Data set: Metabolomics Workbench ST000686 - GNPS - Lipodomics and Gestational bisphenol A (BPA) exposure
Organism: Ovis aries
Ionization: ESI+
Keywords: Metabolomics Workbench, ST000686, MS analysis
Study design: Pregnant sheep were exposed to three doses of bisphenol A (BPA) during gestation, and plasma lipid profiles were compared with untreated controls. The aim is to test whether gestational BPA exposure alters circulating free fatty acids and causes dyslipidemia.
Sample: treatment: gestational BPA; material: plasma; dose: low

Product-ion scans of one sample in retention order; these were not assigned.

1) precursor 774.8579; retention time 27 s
316.9200=1.000
774.8579=0.922
594.8770=0.803
496.8995=0.774
578.9023=0.602
676.8801=0.412
480.9250=0.307
218.9425=0.294
300.9454=0.294
234.9164=0.292
414.8960=0.277
332.8941=0.244
398.9229=0.237
512.8720=0.173
136.9399=0.159
610.8511=0.127
714.7789=0.025
692.8517=0.024
495.2974=0.021
382.9455=0.018
595.2327=0.017
677.0880=0.016
578.7300=0.013
578.8223=0.011
579.0513=0.011
577.0414=0.011
594.8018=0.011
497.0353=0.010
308.8516=0.010
481.1313=0.010

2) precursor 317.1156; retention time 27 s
136.9403=1.000
218.9435=0.404
234.9170=0.176
317.1158=0.099
137.9434=0.013
219.9471=0.011

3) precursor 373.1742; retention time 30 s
373.1737=1.000
355.2642=0.197
176.8746=0.080
291.1341=0.048
291.0956=0.037
275.1007=0.033
291.0771=0.031
290.9058=0.022
337.2572=0.019
193.9957=0.017
259.1656=0.017
136.9406=0.016
119.0851=0.014
185.1285=0.012
256.2972=0.012
159.1156=0.012
160.9001=0.011
157.0989=0.011
208.9717=0.011
313.1215=0.011
291.0005=0.010
215.1805=0.009
94.9292=0.009
357.2116=0.008
356.1162=0.008
355.1554=0.008
313.0579=0.008
131.0840=0.007
213.1616=0.007
199.1471=0.007
239.1808=0.007
121.1018=0.007
213.0853=0.007
135.0767=0.006
343.0850=0.006
337.2388=0.005

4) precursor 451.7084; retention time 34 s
435.3734=1.000
239.1488=0.834
392.1489=0.593
435.1593=0.500
435.1778=0.375
416.3147=0.367
396.1036=0.358
388.1917=0.354
331.1332=0.327
395.1029=0.238
332.1350=0.182
147.0210=0.145
165.0295=0.128
416.3026=0.122
378.0950=0.116
89.0642=0.113

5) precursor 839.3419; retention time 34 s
453.1677=1.000
425.1357=0.240
839.3392=0.107

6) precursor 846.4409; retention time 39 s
415.2109=1.000
432.2374=0.456
846.4419=0.172
119.0852=0.132
281.1375=0.066
135.0800=0.034
295.1172=0.016
397.2004=0.015

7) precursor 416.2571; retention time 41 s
119.0858=1.000
120.0892=0.722
135.0806=0.048
136.0838=0.027
133.0648=0.026
117.0700=0.026
91.0553=0.022
134.0682=0.017
296.1214=0.014
118.0733=0.014
398.2050=0.014
282.1424=0.014
115.0544=0.013

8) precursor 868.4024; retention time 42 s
453.1674=1.000
454.1716=0.976

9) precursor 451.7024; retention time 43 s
239.1487=1.000
175.0134=0.923
410.1780=0.462
165.0326=0.391
159.1128=0.288
231.0752=0.231
97.0625=0.225
176.0195=0.202
322.9101=0.137

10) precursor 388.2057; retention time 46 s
332.1331=1.000
175.0146=0.353
331.1307=0.276
176.0179=0.148
276.0710=0.088
275.0667=0.060
371.1900=0.049
232.0797=0.035
315.1287=0.034
231.0762=0.031
228.0493=0.026
83.0504=0.023
321.2406=0.019
371.3148=0.019
227.0457=0.018
353.2673=0.018
129.0538=0.015
71.0502=0.014
148.1207=0.011
101.0584=0.010

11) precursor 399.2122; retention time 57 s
343.1307=1.000
287.0675=0.230
119.0853=0.192
227.0459=0.091
235.1484=0.061
175.0149=0.053
283.1112=0.051
338.9681=0.048
83.0503=0.041
339.2205=0.041
129.0689=0.030
256.9644=0.030
321.2091=0.022
299.1607=0.021
120.0885=0.018
147.0792=0.016
381.3064=0.015
257.0559=0.015
220.1275=0.015
357.2347=0.014
157.1010=0.012
187.1113=0.011
339.2909=0.011

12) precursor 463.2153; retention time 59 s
463.2109=1.000
381.1132=0.339
59.0625=0.329
422.1725=0.191
380.9575=0.121
365.1409=0.109
407.0944=0.066
403.2077=0.057
381.1820=0.046
343.2263=0.043
298.9510=0.038
446.2708=0.030
422.2160=0.029
405.1646=0.019
403.1417=0.019
262.9785=0.015
222.9678=0.014
156.0751=0.012
119.0852=0.010
445.3411=0.010
427.3150=0.010
104.9946=0.010
100.1127=0.009

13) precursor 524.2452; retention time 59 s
451.1642=1.000
395.1007=0.234
331.1308=0.121
507.2259=0.068
433.1557=0.067
387.1923=0.064
377.0900=0.056
369.1815=0.023
339.0397=0.017
175.0153=0.016
366.1419=0.014
275.0703=0.014
321.0283=0.012
449.7212=0.011

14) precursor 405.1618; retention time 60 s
405.1642=1.000
349.0958=0.598
133.0639=0.185
175.0151=0.147
337.1802=0.135
293.0323=0.111
345.2354=0.103
388.2016=0.078
187.1093=0.071
388.2498=0.048
159.1177=0.047
227.0469=0.033
343.2183=0.033
359.1588=0.025
119.0869=0.024
57.0733=0.023
293.0493=0.023
292.1513=0.023
263.2336=0.021
83.0497=0.012
128.0607=0.010
55.0586=0.010
332.1305=0.008
323.2198=0.008
71.0883=0.007
233.1235=0.007

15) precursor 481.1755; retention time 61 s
481.1755=1.000
425.1114=0.317
195.0412=0.118
421.2198=0.053
313.1187=0.042
369.0536=0.031
165.0308=0.031
369.1822=0.022
421.1380=0.018
181.0255=0.015
83.0498=0.012
283.1116=0.012
175.0187=0.012
313.1376=0.012
231.0745=0.012
245.0905=0.009
112.9999=0.008
393.2257=0.008
463.2016=0.006
420.9726=0.006
157.1004=0.005
147.1170=0.005
184.0791=0.005

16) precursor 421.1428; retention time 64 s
421.1414=1.000
338.9702=0.217
256.9624=0.108
262.9809=0.102
300.9883=0.061
343.1923=0.054
257.0011=0.051
260.1527=0.047
146.9790=0.042
321.1414=0.042
377.2623=0.034
221.0572=0.026
402.8810=0.023
361.2147=0.022
299.1510=0.020
249.0246=0.018
153.0729=0.014

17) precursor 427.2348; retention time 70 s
427.2389=1.000
59.0629=0.236
344.9809=0.123
133.0641=0.111
119.0844=0.099
313.2540=0.085
345.2372=0.071
367.2215=0.055
262.9751=0.047
410.2827=0.039
367.1831=0.037
88.1115=0.018
100.1106=0.010

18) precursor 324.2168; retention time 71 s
149.0220=1.000
205.0832=0.593
279.1555=0.384
324.2148=0.341
265.1190=0.313
307.2203=0.310
306.2501=0.186
288.2331=0.120
88.1152=0.066
262.9790=0.057
187.1502=0.048
81.0677=0.032
57.0692=0.027

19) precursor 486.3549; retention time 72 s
486.3532=1.000
88.1124=0.416
399.2485=0.217
299.1630=0.093
469.3630=0.085
88.0743=0.067
100.1106=0.063
199.0716=0.061
399.2071=0.059
119.0883=0.048
319.2088=0.035
177.1155=0.020
90.0675=0.019
133.0648=0.006

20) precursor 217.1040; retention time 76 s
217.1042=1.000
98.9762=0.422
157.0160=0.130
128.0608=0.098
139.0048=0.081
156.0900=0.065
54.9897=0.013

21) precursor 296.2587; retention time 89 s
149.0224=1.000
296.2578=0.464
279.2334=0.147
205.0841=0.095
184.0189=0.082
166.0059=0.034
279.1802=0.029
87.0444=0.022
145.0876=0.021
93.0699=0.017
240.0812=0.014
123.1200=0.013
121.0259=0.013
101.0611=0.012

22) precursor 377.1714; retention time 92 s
317.1780=1.000
377.1715=0.282
256.9647=0.212
335.1877=0.095
274.9742=0.063
159.1167=0.045
227.0993=0.013
359.2595=0.011

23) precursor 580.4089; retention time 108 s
522.3542=1.000
184.0730=0.162
580.4080=0.109
504.3445=0.077
440.2478=0.038
104.1079=0.036
539.1314=0.032
302.1436=0.032
497.0843=0.024
550.1570=0.019
521.2661=0.018
563.3482=0.014
301.1392=0.013
339.2935=0.010

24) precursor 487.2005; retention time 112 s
487.2002=1.000
219.0543=0.196
353.1283=0.082
280.9915=0.012
428.2782=0.008
452.3571=0.005

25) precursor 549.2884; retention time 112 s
549.2828=1.000
490.2391=0.466
485.2630=0.357
437.1910=0.255
59.0626=0.142
489.2334=0.086
339.2908=0.083
441.2405=0.071
532.2651=0.069
162.9566=0.061
184.0726=0.060
146.9825=0.052
119.0839=0.042
547.5558=0.035
104.1060=0.031
532.3087=0.026
451.1647=0.024
229.0058=0.023
120.0916=0.021
328.2908=0.020
327.2873=0.020
531.3599=0.017
489.2186=0.017
185.0744=0.010

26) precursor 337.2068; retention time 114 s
151.0962=1.000
319.1938=0.938
320.2888=0.807
152.0988=0.509
89.0598=0.390
59.0656=0.176
133.0849=0.151
185.0092=0.139
319.3040=0.117
90.0631=0.083
319.2659=0.078
156.9811=0.073
125.0948=0.065
216.9514=0.064
277.2112=0.061
170.9943=0.056
335.1484=0.053
83.0876=0.053
82.0732=0.053
57.0714=0.044
221.0817=0.043
169.1584=0.038
67.0518=0.036
148.9886=0.036
128.9840=0.033
209.0853=0.021
165.1651=0.019
131.0026=0.017
122.9769=0.016
93.0698=0.014

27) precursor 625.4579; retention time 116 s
625.4565=1.000
104.1077=0.183
621.4369=0.021
569.3441=0.020
487.1585=0.018
184.0761=0.010
623.4496=0.008
544.3340=0.006

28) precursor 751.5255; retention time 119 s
751.5172=1.000
691.4177=0.173
544.3377=0.010
749.0952=0.009
532.3375=0.008
325.2079=0.008
473.2667=0.007
692.1395=0.006

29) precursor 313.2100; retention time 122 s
149.0227=1.000
313.2112=0.766
91.0547=0.688
205.0846=0.235
253.2176=0.068
220.1225=0.033
295.2374=0.029
295.2647=0.029
281.2470=0.029
149.0572=0.028
239.0673=0.026
123.0822=0.025
197.1347=0.024
81.0697=0.020
69.0731=0.014
57.0706=0.013

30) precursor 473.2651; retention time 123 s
473.2644=1.000
327.2885=0.117
59.0624=0.101
146.9814=0.056
100.1108=0.013
353.1448=0.008

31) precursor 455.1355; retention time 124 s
455.1376=1.000
348.7232=0.085
340.2080=0.083
446.8513=0.075
212.2356=0.059
133.0858=0.041
89.0602=0.033
187.0958=0.028
119.0898=0.028
307.1953=0.027
102.0688=0.015
177.1114=0.014
155.1034=0.013
59.0634=0.006
124.0858=0.006

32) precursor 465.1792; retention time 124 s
465.1812=1.000
259.0130=0.554
213.0521=0.396
195.0415=0.143
147.0193=0.086
283.1751=0.079
409.1199=0.070
117.0097=0.069
112.9995=0.062
165.0315=0.052
447.1682=0.031
83.0503=0.022
229.0031=0.018
133.0856=0.017
159.0186=0.016
158.9624=0.014
215.0849=0.014
192.9666=0.012
129.0116=0.011
55.0583=0.008
177.1105=0.008
89.0611=0.007
211.0525=0.007
258.1808=0.006

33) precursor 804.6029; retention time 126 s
804.6056=1.000
591.3591=0.113
133.0856=0.037
177.1119=0.024
787.5886=0.021
89.0607=0.011
547.3404=0.008
309.1917=0.007
353.2196=0.007
265.1646=0.006
802.0050=0.005
492.2727=0.005
548.3007=0.005

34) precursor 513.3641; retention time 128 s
513.3643=1.000
453.1833=0.362
471.1960=0.169
457.1478=0.146
184.0743=0.102
186.0765=0.099
495.3497=0.071
185.0765=0.063
456.1403=0.030
104.1074=0.021
510.3476=0.018
187.0803=0.017
511.7347=0.014
119.0833=0.013
455.1341=0.013
327.2004=0.011
133.0791=0.009
453.2210=0.009
453.2489=0.009
411.1607=0.008
177.1123=0.008
89.0613=0.008
127.0064=0.007
106.1147=0.006
237.1564=0.006

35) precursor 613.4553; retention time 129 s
553.2541=1.000
613.4544=0.472
104.1074=0.112
335.1189=0.062
554.2628=0.043
531.3729=0.026
595.3876=0.021
553.0997=0.020
532.3281=0.020
531.2769=0.020
475.2527=0.019
83.0618=0.016
553.4465=0.013
531.1842=0.013
471.1067=0.012
314.2164=0.010

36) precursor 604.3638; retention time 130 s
604.3639=1.000
74.0982=0.154
546.3490=0.123
487.2813=0.057
531.2762=0.021
263.1272=0.021
544.3477=0.016
146.9822=0.012
119.0877=0.012
219.1756=0.011
485.2677=0.011
386.1740=0.010
341.3059=0.009

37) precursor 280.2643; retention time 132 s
149.0226=1.000
150.0260=0.977
280.2632=0.223
206.0886=0.131
263.2357=0.096
245.2262=0.052
122.0325=0.048
121.0291=0.047
205.0859=0.037
69.0701=0.021
98.9755=0.021
175.1483=0.020
55.0552=0.018
81.0705=0.018
149.1319=0.016
57.0713=0.014
95.0840=0.014
109.1002=0.014
161.1308=0.014
165.1643=0.013
123.1160=0.013
133.1005=0.013
93.0342=0.013
67.0549=0.012
147.1167=0.012
121.1020=0.011
83.0846=0.011
189.1604=0.010

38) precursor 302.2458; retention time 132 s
302.2441=1.000
253.2148=0.029
235.2101=0.024
240.0991=0.021
184.0749=0.016
225.2222=0.016
163.0736=0.015
285.1820=0.014
285.2401=0.012

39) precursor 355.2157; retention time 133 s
295.1942=1.000
313.2046=0.263
355.2148=0.053
331.2147=0.037
296.1961=0.013

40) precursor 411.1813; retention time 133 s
133.0643=1.000
411.1787=0.782
351.2216=0.103
277.1041=0.066
310.1715=0.052
105.0700=0.046
243.1011=0.037
213.0904=0.035
135.0787=0.034
261.1082=0.033
328.1886=0.024
215.1032=0.024
393.3449=0.021
333.3104=0.020
311.1737=0.019
399.3129=0.019
119.0856=0.018
333.1468=0.015
327.0723=0.015
127.0341=0.014
259.1005=0.013
111.0462=0.013
177.0930=0.011
175.0742=0.011
